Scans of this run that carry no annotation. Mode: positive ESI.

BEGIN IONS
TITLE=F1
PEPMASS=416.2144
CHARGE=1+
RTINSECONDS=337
110.921 3
119.085 100
120.089 54
207.244 20
416.212 4
END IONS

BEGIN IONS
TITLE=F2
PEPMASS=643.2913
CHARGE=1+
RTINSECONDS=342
57.625 5
62.279 6
65.382 6
66.434 5
119.578 5
161.435 5
199.472 6
206.301 31
206.326 26
209.876 6
286.994 6
643.288 100
END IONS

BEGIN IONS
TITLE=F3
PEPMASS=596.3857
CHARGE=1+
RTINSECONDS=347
57.071 13
147.115 4
161.041 4
172.092 3
327.077 58
341.351 3
383.140 59
439.202 100
495.263 44
551.328 91
562.627 4
596.384 14
END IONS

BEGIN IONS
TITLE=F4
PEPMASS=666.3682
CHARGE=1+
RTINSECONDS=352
57.071 5
147.117 9
161.927 5
207.096 33
215.144 6
223.051 25
263.960 5
433.151 8
453.121 8
509.185 22
621.309 100
666.368 12
END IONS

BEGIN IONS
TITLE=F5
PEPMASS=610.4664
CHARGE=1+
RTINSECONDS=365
159.169 6
165.090 100
431.385 51
END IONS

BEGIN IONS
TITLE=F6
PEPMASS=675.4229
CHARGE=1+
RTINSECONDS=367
60.081 5
86.097 18
87.100 2
124.999 8
184.073 100
185.076 33
186.077 13
208.052 4
675.420 19
END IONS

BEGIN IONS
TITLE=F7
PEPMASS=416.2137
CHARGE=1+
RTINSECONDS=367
119.085 100
120.089 72
206.896 33
232.244 4
327.308 5
END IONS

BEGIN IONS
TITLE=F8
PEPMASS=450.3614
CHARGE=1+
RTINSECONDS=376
131.091 5
206.967 14
206.991 27
450.363 100
END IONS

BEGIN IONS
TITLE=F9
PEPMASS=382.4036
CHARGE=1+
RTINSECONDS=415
86.114 3
158.154 15
262.133 3
307.828 4
382.402 100
END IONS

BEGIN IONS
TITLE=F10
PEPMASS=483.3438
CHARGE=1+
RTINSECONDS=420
117.849 4
133.086 6
144.875 5
206.776 12
432.360 5
454.705 5
483.342 100
END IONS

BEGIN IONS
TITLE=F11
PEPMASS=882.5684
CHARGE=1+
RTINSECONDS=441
86.097 14
125.000 11
184.073 100
222.087 3
378.083 3
415.125 3
512.859 4
597.344 3
709.026 4
868.379 3
END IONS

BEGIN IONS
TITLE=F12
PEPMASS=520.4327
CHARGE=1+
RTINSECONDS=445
64.097 5
74.051 5
89.060 8
184.073 10
203.074 6
270.242 83
284.787 6
298.272 84
520.432 100
END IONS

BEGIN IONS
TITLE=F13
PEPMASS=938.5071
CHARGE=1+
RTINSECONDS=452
71.074 4
81.070 4
86.097 38
146.981 86
148.009 3
189.073 3
197.123 3
207.218 3
321.751 4
597.484 6
619.467 42
743.459 5
764.586 4
802.534 100
910.030 4
END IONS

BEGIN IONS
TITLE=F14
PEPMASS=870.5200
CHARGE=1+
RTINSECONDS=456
67.055 3
79.055 3
81.070 5
86.097 36
93.070 3
109.102 3
125.000 10
138.941 2
146.981 52
184.073 100
259.719 3
491.867 2
593.720 3
597.483 5
619.466 26
802.534 49
END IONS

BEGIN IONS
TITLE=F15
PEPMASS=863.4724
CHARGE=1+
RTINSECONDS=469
165.031 12
191.952 6
198.152 5
208.763 20
669.064 8
863.472 100
END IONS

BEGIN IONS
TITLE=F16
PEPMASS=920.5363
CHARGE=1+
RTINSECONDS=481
86.097 40
146.981 50
172.978 5
208.836 30
406.159 6
429.055 6
653.013 7
669.483 48
852.552 100
END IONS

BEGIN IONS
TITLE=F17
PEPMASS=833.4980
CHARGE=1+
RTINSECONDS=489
60.081 5
71.073 3
86.097 38
87.100 2
124.999 8
146.981 12
184.073 100
185.076 28
186.078 20
514.458 40
638.451 9
697.525 40
END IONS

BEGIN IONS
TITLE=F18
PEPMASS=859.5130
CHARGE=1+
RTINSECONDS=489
86.097 46
146.981 35
184.073 51
185.077 11
540.475 100
664.462 23
706.781 7
723.538 89
END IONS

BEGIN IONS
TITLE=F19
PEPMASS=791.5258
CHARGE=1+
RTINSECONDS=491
71.073 4
86.097 58
94.050 3
95.085 4
101.949 3
104.107 4
111.092 3
125.000 11
146.981 36
184.073 100
185.076 13
540.473 75
664.463 14
723.541 85
END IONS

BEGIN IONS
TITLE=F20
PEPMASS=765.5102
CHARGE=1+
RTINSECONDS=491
86.097 52
129.951 5
146.980 38
184.073 11
514.460 100
638.448 25
697.525 85
765.508 7
END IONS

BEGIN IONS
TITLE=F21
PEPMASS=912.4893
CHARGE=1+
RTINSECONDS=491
86.097 27
118.101 4
133.986 4
146.981 44
435.413 4
593.455 41
717.450 7
776.520 100
END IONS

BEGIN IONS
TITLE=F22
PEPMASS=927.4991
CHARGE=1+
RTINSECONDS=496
73.036 3
86.097 22
146.981 19
152.090 3
540.473 63
664.466 28
723.405 4
723.540 100
791.517 6
END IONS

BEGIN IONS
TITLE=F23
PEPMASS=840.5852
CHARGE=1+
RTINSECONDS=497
86.097 19
125.000 11
184.073 100
840.577 4
END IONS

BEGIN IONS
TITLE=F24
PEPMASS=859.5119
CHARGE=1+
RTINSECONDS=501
71.073 6
86.097 37
146.981 28
184.073 9
500.478 3
540.474 95
664.470 21
723.539 100
END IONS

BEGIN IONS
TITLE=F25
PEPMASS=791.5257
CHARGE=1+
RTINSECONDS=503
71.074 3
86.097 55
125.000 5
146.981 40
172.136 2
184.073 51
185.076 8
216.746 2
505.155 2
510.163 2
518.491 2
540.473 100
664.463 17
723.538 88
END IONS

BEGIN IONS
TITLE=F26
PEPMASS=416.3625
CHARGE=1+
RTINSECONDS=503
71.097 3
119.085 44
120.089 30
122.072 5
150.067 26
151.075 79
152.083 6
191.106 26
349.761 4
416.364 100
END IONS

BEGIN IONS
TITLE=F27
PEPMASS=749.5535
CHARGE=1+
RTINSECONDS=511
69.918 5
86.097 54
144.915 5
146.981 37
184.072 54
377.320 5
566.488 88
690.479 32
749.553 100
END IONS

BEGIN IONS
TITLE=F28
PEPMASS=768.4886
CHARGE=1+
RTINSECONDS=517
86.097 30
125.000 9
136.947 3
162.955 4
184.073 100
275.746 2
280.333 3
562.057 3
709.415 4
END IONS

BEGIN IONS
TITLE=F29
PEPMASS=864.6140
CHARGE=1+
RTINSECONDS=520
73.896 3
86.097 24
93.947 4
146.981 7
161.881 4
184.073 100
330.085 3
358.078 4
378.727 4
806.569 12
END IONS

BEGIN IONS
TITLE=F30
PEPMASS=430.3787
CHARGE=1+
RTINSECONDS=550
121.065 4
136.088 6
137.096 3
164.083 32
165.091 83
205.122 9
430.379 100
END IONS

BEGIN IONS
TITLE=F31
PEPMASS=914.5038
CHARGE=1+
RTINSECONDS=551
81.071 4
86.097 30
90.931 4
95.086 4
121.102 4
143.891 4
146.981 72
168.965 4
207.226 21
286.868 4
489.266 4
496.941 4
573.486 9
595.467 35
719.463 6
778.534 100
END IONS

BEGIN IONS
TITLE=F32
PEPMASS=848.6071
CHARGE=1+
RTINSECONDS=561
72.970 2
82.066 4
86.097 19
104.107 2
125.000 11
146.982 12
184.073 100
211.910 2
238.252 10
250.252 94
264.269 10
268.263 10
273.732 2
488.482 3
506.492 45
529.475 4
712.536 8
780.533 4
830.591 9
848.610 9
END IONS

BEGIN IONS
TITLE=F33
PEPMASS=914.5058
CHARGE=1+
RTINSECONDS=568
67.055 3
71.086 3
81.070 4
86.097 34
93.070 3
95.086 4
146.981 63
149.831 3
227.150 2
435.477 3
523.683 2
541.152 3
573.486 11
595.469 35
719.462 5
778.533 100
END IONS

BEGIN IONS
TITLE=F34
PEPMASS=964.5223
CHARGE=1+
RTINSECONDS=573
67.055 2
71.074 3
81.070 3
86.097 26
91.055 3
93.070 2
95.086 2
105.070 3
109.007 2
146.981 41
266.162 2
404.238 2
623.497 8
645.483 46
769.471 9
828.549 100
END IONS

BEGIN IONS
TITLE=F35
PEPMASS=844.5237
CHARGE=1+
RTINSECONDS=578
71.074 8
86.097 100
108.971 4
162.955 40
184.073 54
185.077 5
206.969 4
267.739 4
481.143 4
727.716 5
785.445 39
844.520 96
END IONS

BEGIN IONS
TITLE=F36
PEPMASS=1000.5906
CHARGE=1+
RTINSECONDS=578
86.097 17
124.999 4
184.073 100
680.532 2
806.565 38
END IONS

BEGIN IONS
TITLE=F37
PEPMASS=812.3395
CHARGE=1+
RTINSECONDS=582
86.097 25
87.100 8
124.999 8
184.073 100
185.076 39
186.077 52
187.080 21
193.112 6
END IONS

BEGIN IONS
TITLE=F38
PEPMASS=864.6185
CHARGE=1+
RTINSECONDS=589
70.883 4
86.097 23
125.000 7
184.073 100
436.801 5
448.541 4
451.503 4
590.216 5
806.565 19
END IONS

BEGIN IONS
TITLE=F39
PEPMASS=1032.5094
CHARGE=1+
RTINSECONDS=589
86.097 22
146.981 37
279.919 3
291.746 3
349.150 4
623.505 5
645.482 46
769.475 14
828.549 100
896.531 5
END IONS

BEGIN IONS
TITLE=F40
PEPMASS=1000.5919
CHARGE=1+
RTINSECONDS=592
86.097 20
100.093 2
125.000 8
184.073 100
544.043 2
806.566 31
END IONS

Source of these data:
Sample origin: Homo sapiens
Mass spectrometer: Q-Exactive HF
Study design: Metabolomic and lipidomic profiling of samples from people taking part in intensive mindfulness training retreats. Samples were collected before and after the training to look for molecular changes linked to mindfulness.
Treatment: after mindfulness training
Time: after training
Title: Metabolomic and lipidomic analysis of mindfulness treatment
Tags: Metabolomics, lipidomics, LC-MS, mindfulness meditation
